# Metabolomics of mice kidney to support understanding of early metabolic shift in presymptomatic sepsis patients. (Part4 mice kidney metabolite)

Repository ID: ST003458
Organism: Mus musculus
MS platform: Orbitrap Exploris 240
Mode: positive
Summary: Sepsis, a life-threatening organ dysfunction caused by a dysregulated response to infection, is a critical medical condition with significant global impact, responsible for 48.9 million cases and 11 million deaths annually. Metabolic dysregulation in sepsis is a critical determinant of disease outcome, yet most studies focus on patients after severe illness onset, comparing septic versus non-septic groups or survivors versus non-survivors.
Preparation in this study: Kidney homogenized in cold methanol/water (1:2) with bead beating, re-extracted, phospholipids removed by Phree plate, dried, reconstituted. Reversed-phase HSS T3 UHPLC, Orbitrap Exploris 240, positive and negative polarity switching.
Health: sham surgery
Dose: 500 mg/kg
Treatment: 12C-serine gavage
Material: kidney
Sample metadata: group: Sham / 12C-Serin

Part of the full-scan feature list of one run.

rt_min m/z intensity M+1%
6.46 334.140 4.0e5 -
6.46 602.353 3.9e5 123
6.46 654.369 3.4e5 -
6.46 798.078 3.4e5 -
6.46 620.316 3.3e5 -
6.46 528.291 2.9e5 -
6.46 609.333 2.9e5 -
6.46 791.054 2.7e5 -
6.46 389.588 1.9e5 -
6.46 807.664 1.8e5 -
6.47 733.903 2.0e6 89
6.47 596.835 6.3e5 -
6.47 745.396 5.5e5 -
6.47 786.396 5.3e5 -
6.47 806.594 4.8e5 -
6.47 760.767 4.6e5 109
6.47 596.583 4.2e5 88
6.47 757.448 4.2e5 -
6.47 583.377 4.2e5 108
6.47 537.295 4.1e5 -
6.47 316.223 3.8e5 -
6.47 391.238 3.4e5 -
6.47 526.502 3.3e5 143
6.47 726.374 3.0e5 -
6.47 657.625 3.0e5 83
6.47 550.333 3.0e5 -
6.47 600.823 2.7e5 96
6.47 837.685 2.4e5 -
6.47 626.033 1.8e5 -
6.48 86.096 9.5e5 -
6.48 567.291 8.2e5 125
6.48 474.292 6.0e5 -
6.48 371.228 5.8e5 -
6.48 419.244 5.2e5 -
6.48 784.416 4.8e5 -
6.48 676.683 4.6e5 -
6.48 587.345 4.1e5 -
6.48 806.193 4.1e5 -
6.48 721.397 3.5e5 56
6.48 433.581 3.5e5 -
